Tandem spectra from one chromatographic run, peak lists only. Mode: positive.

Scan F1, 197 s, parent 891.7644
312.333 2
323.228 41
341.239 19
493.339 2
493.357 7
547.432 8
563.279 2
597.391 2
607.496 100
625.502 12
625.531 4
745.424 3
745.443 3
745.500 3
787.487 8
805.509 19
831.497 15
831.593 7
873.589 4
891.764 60

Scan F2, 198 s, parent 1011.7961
327.219 3
329.240 3
443.284 6
613.420 2
621.456 3
635.481 6
667.517 100
667.571 2
668.526 15
669.536 3
727.395 6
727.453 6
727.478 3
727.550 15
891.769 3
951.610 21
951.635 10
951.665 5
951.707 31
951.788 32
1011.809 41

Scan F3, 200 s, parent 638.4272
59.063 25
353.184 1
354.192 1
578.193 1
582.244 1
582.279 2
621.303 1
636.367 1
638.426 100

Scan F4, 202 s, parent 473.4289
59.062 8
88.113 100
413.265 41
414.271 15
414.304 2
456.309 2
473.430 59

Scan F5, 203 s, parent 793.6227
149.024 9
156.113 9
157.100 22
184.073 30
193.163 7
221.177 19
250.179 32
266.173 8
391.287 100
408.315 79
659.299 13
673.382 40
673.402 45
689.467 20
733.408 34
733.430 12
733.480 7
735.324 20
749.241 14
775.556 70
776.583 28
793.619 83

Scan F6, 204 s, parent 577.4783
265.220 3
277.214 4
279.233 5
291.239 3
293.253 3
355.299 3
383.317 2
391.363 2
405.315 2
405.367 5
405.380 2
413.264 6
419.388 9
435.346 14
441.377 2
449.369 4
463.368 4
523.445 3
541.464 6
559.476 69
560.453 2
577.475 100

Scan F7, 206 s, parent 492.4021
88.110 2
102.128 100
251.045 15
307.107 20
307.130 5
363.173 29
383.021 2
397.097 5
411.099 8
419.212 3
419.240 16
432.235 3
432.259 5
433.368 3
475.176 2
475.305 31
492.400 44

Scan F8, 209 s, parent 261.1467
56.967 6
98.975 100
99.980 29
116.988 23
140.002 31
140.011 6
141.003 19
158.995 22
159.032 33
160.000 51
160.037 24
177.003 7
177.040 5
201.024 19
201.065 61

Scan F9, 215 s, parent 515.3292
59.063 2
125.106 6
135.077 1
231.104 3
303.004 2
323.236 2
327.257 1
348.896 2
348.944 1
366.896 2
366.905 1
409.222 2
413.271 2
418.378 2
453.042 2
453.331 16
453.358 5
455.217 1
455.308 5
471.349 42
498.314 1
515.334 100

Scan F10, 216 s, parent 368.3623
59.063 100
266.990 7
309.063 3
327.118 6
333.279 3
351.326 3
368.361 39

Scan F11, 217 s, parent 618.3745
88.112 26
184.074 4
228.265 1
235.141 2
277.148 2
391.277 2
391.303 2
498.191 3
531.258 2
556.272 4
559.139 5
559.187 5
618.376 100

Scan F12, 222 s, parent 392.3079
57.073 3
71.088 3
113.133 3
149.023 100
150.026 49
167.034 13
168.037 7
279.159 4
280.161 8

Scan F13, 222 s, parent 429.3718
59.063 66
59.086 6
165.091 84
205.125 5
295.187 6
340.847 14
341.013 6
376.364 10
394.368 11
412.379 3
412.397 14
429.366 100

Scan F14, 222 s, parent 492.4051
102.128 100
251.044 6
307.110 8
325.210 2
363.172 18
363.210 3
419.236 12
475.296 24
492.401 22

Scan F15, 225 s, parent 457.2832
59.060 4
59.070 6
173.038 3
173.049 3
289.101 11
303.182 4
303.230 2
323.224 62
337.250 40
341.235 18
345.166 30
355.249 7
359.247 5
392.945 10
397.256 10
397.286 19
397.302 7
401.202 5
401.226 61
415.280 10
415.309 20
457.284 100

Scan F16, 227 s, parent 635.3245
107.053 1
163.114 2
215.137 1
219.173 7
223.055 1
271.210 2
279.110 3
279.161 1
297.123 1
335.173 1
361.100 6
467.139 12
512.878 1
523.199 19
523.226 1
579.266 39
618.189 3
633.295 1
635.327 100

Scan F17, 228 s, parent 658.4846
133.064 3
177.091 29
251.182 1
318.184 1
459.251 2
459.276 3
535.220 1
598.405 3
598.430 6
617.174 2
617.198 1
656.407 1
658.488 100

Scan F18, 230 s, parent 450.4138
59.063 100
60.066 9
88.113 2
89.062 4
151.097 6
341.053 9
347.316 27
390.252 2
391.284 2
415.355 16
433.147 4
433.375 13
433.398 5
450.407 16

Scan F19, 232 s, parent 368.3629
59.063 73
59.075 11
71.092 7
102.129 13
207.132 4
265.953 4
310.307 22
322.317 14
333.281 29
350.375 20
351.336 86
368.366 100

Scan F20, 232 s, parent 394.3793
59.063 100
149.022 12
150.025 14
151.030 18
152.028 9
168.040 2
169.039 9
195.124 13
281.160 2
359.282 8
377.324 12
377.341 3
377.373 3
394.382 48

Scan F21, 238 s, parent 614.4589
88.113 6
133.065 2
177.091 37
203.179 1
263.231 2
263.246 3
279.233 2
281.248 16
297.243 5
299.264 9
317.273 5
364.175 2
415.234 2
425.374 1
453.391 2
507.061 2
554.356 2
555.213 2
561.486 5
597.467 3
597.494 6
614.462 100

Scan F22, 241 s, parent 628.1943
207.032 4
223.063 24
241.074 4
266.998 13
281.050 17
285.007 4
297.082 8
299.060 3
341.018 16
355.069 89
371.100 100
389.110 2
429.089 15
445.119 27
593.158 7
611.165 5
611.316 2
628.193 58

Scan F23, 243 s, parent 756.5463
184.071 16
279.096 2
365.134 10
366.138 13
366.199 3
391.288 2
413.265 1
597.466 1
597.488 4
613.889 1
663.097 1
693.425 1
694.405 1
696.402 21
714.394 4
738.500 10
738.562 2
756.546 100

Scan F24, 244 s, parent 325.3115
83.087 14
85.103 10
100.110 16
121.099 6
180.175 24
180.882 7
208.166 26
264.989 46
308.251 100
308.277 27

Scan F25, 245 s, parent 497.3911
59.061 7
62.983 4
133.085 4
184.074 5
256.968 22
283.172 8
284.182 5
323.122 3
332.935 5
374.936 5
377.057 5
413.270 19
414.265 6
414.285 4
415.274 100
453.261 36
462.398 18
480.397 6
497.395 20

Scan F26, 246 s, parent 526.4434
88.113 17
89.058 5
99.120 2
133.063 2
133.084 13
136.067 6
177.085 1
177.112 11
284.969 5
301.138 5
327.198 34
406.237 5
413.260 16
413.280 6
415.038 3
473.432 14
491.431 5
509.229 2
509.373 2
509.405 5
509.418 2
526.438 100

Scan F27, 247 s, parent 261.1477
54.987 6
98.977 100
99.979 19
99.987 3
116.983 7
140.001 24
141.000 15
141.041 8
158.014 8
158.998 23
159.028 21
159.994 14
160.004 27
160.034 22
177.011 15
178.041 2
180.976 4
201.068 2

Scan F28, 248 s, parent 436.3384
149.023 39
167.029 6
169.904 4
234.187 7
248.203 2
249.206 20
261.154 3
262.980 7
278.210 32
279.154 10
289.987 4
294.201 12
391.283 29
436.337 100

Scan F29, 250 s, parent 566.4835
88.112 12
135.116 2
147.116 3
229.200 3
259.239 3
369.351 100

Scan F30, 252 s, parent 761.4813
179.106 4
219.174 87
688.396 3
744.458 10
761.484 100

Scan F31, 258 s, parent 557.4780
59.063 100
89.058 4
97.100 2
123.117 2
167.077 10
167.160 11
177.097 4
283.054 6
371.102 6
371.226 19
413.259 10
413.278 16
437.442 32
441.333 2
539.459 18
540.290 15
555.672 8

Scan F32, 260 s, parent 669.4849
59.062 1
219.175 1
279.094 7
364.014 1
486.426 20
609.426 2
610.418 33
669.486 100

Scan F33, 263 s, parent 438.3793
88.113 14
89.061 24
133.087 17
155.031 5
173.043 21
239.149 78
256.961 8
285.171 30
341.261 5
378.277 17
397.292 100
403.296 11
415.299 65
421.308 22
421.347 26
421.365 30
438.377 73

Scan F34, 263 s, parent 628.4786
102.126 2
119.087 4
133.064 6
177.091 25
223.065 6
281.047 2
285.007 2
341.017 5
355.070 14
355.288 7
371.104 17
415.236 4
439.371 2
439.383 6
467.391 2
467.406 10
467.423 7
485.344 9
568.291 2
611.431 42
611.506 2
628.476 100

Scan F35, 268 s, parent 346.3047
59.062 2
98.981 5
115.123 3
182.015 2
187.108 2
233.149 1
242.004 3
244.908 3
252.994 3
253.182 2
263.982 5
284.019 1
286.215 4
298.307 2
302.029 2
311.224 2
328.263 6
329.011 6
329.082 5
329.096 2
329.317 2
346.308 100

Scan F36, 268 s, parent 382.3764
59.064 100
88.116 5
102.092 4
254.944 9
280.925 2
296.960 5
324.322 8
324.334 2
365.230 8
365.294 9
365.303 5
365.352 40
382.379 92

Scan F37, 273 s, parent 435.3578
125.058 49
153.055 81
179.109 33
191.143 33
207.179 32
209.117 58
221.115 45
235.136 34
235.168 37
249.190 39
267.161 32
281.176 50
295.188 55
309.202 68
323.222 71
337.236 97
351.252 59
365.268 92
375.330 43
376.281 32
379.289 100
417.337 99

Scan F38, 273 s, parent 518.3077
57.069 2
58.076 3
127.116 4
155.141 5
180.981 16
327.244 10
328.255 14
329.262 21
355.275 5
356.289 16
356.307 7
357.230 4
357.287 23
357.307 4
360.324 86
399.274 5
458.274 3
476.299 3
518.311 100

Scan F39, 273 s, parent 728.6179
113.133 3
149.023 31
167.034 10
261.148 5
279.158 12
391.285 100
728.616 3

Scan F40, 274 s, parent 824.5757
184.073 23
806.567 100
824.577 80

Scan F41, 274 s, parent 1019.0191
343.352 4
344.350 100
680.677 3
681.683 94
1019.021 19

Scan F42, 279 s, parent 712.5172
88.114 19
379.466 4
652.104 5
712.513 100

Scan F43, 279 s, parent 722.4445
102.128 100
104.105 5
173.156 14
314.150 5
539.458 12
607.566 32
662.308 7
705.415 20

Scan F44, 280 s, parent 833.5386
163.112 2
219.173 5
279.116 3
335.177 3
361.097 3
417.159 100
486.223 3
498.220 3
592.263 15
648.328 8
704.391 7
798.498 2
833.543 79

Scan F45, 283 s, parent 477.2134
147.023 2
147.116 2
159.079 3
205.039 2
213.163 5
215.143 11
223.052 15
243.174 3
271.205 18
279.116 23
281.129 2
297.134 2
305.035 18
335.178 48
361.095 38
417.158 100
435.166 3

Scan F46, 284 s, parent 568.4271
133.097 3
145.100 9
191.141 4
197.130 1
199.151 4
224.055 6
281.132 7
295.206 5
338.193 2
338.269 10
430.327 8
455.138 2
456.114 6
456.129 4
476.370 3
511.185 8
512.177 5
512.194 22
515.452 4
533.462 13
551.483 4
568.427 100

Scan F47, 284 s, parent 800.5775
184.073 25
782.568 100
800.576 62

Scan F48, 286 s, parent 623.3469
223.051 15
224.055 12
271.205 6
272.208 9
273.213 6
279.114 10
280.118 11
281.120 8
335.178 8
336.181 13
337.182 9
398.061 5
434.156 5
435.160 5
453.122 5
454.127 20
455.128 26
509.185 8
510.189 52
511.192 100
566.252 20
567.254 85

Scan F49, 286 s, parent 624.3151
223.052 2
224.057 2
225.058 2
272.206 2
273.215 1
279.116 1
280.119 2
281.122 2
335.176 1
336.180 2
337.184 2
338.188 2
399.062 1
436.163 1
455.126 5
456.132 5
510.190 3
511.190 12
512.194 18
567.257 6
568.255 12
624.320 100

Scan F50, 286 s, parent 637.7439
223.052 5
271.206 4
279.116 5
335.178 7
453.123 9
509.186 33
565.249 24
621.311 100

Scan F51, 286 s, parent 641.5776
337.184 2
455.128 4
456.130 3
510.188 3
511.191 11
512.195 17
567.253 6
568.257 17
623.315 4
624.320 100

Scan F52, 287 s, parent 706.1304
344.032 24
355.076 97
357.071 97
675.909 100
675.935 100

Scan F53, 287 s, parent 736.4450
116.106 4
116.144 100
565.257 3
621.306 31
622.312 9
623.320 11
676.420 28

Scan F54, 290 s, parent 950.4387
330.337 7
335.174 2
509.181 9
565.243 8
619.328 2
621.311 100
638.337 41
643.294 3
644.325 2
774.349 2
890.240 3
890.379 3
933.537 2
950.438 82

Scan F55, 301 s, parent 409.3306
57.072 3
71.089 4
113.131 4
114.136 3
149.023 100
150.026 54
167.033 17
168.035 8
191.102 2
262.152 3
279.157 7
280.166 6
392.289 63
409.333 4

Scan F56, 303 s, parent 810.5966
184.073 31
374.162 2
592.335 3
697.506 2
698.516 2
701.495 6
750.462 17
752.521 100
792.591 70
807.900 3
810.590 95

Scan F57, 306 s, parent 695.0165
86.096 1
184.074 1
278.227 1
280.262 3
449.291 2
474.466 2
474.486 2
475.473 7
492.479 3
493.483 6
579.532 19
579.558 5
654.430 4
664.973 6
665.484 11
692.785 1
695.015 100

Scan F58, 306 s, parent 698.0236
146.982 2
492.472 2
514.460 70
515.454 2
515.468 3
638.450 100
639.451 9
698.024 3

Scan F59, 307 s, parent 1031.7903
413.261 17
622.312 17
623.324 5
623.364 3
641.306 10
641.337 7
969.435 13
969.488 13
1031.789 100

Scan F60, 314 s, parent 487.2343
57.075 3
147.018 10
147.119 4
165.034 5
228.999 5
305.031 8
339.046 4
361.098 11
417.159 100
427.229 4
487.238 48

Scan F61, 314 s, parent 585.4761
59.064 38
372.235 6
424.359 3
567.440 7
568.451 10
568.542 3
585.475 100

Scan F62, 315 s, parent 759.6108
184.073 27
701.559 100
759.609 14

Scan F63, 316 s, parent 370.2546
55.056 1
86.096 4
91.056 1
104.107 1
118.919 5
135.128 4
136.931 4
162.946 24
180.958 3
192.172 1
222.024 7
222.046 1
239.143 5
240.025 3
240.033 3
262.250 15
294.209 5
328.070 2
353.320 1
360.107 3
361.253 28
370.257 100

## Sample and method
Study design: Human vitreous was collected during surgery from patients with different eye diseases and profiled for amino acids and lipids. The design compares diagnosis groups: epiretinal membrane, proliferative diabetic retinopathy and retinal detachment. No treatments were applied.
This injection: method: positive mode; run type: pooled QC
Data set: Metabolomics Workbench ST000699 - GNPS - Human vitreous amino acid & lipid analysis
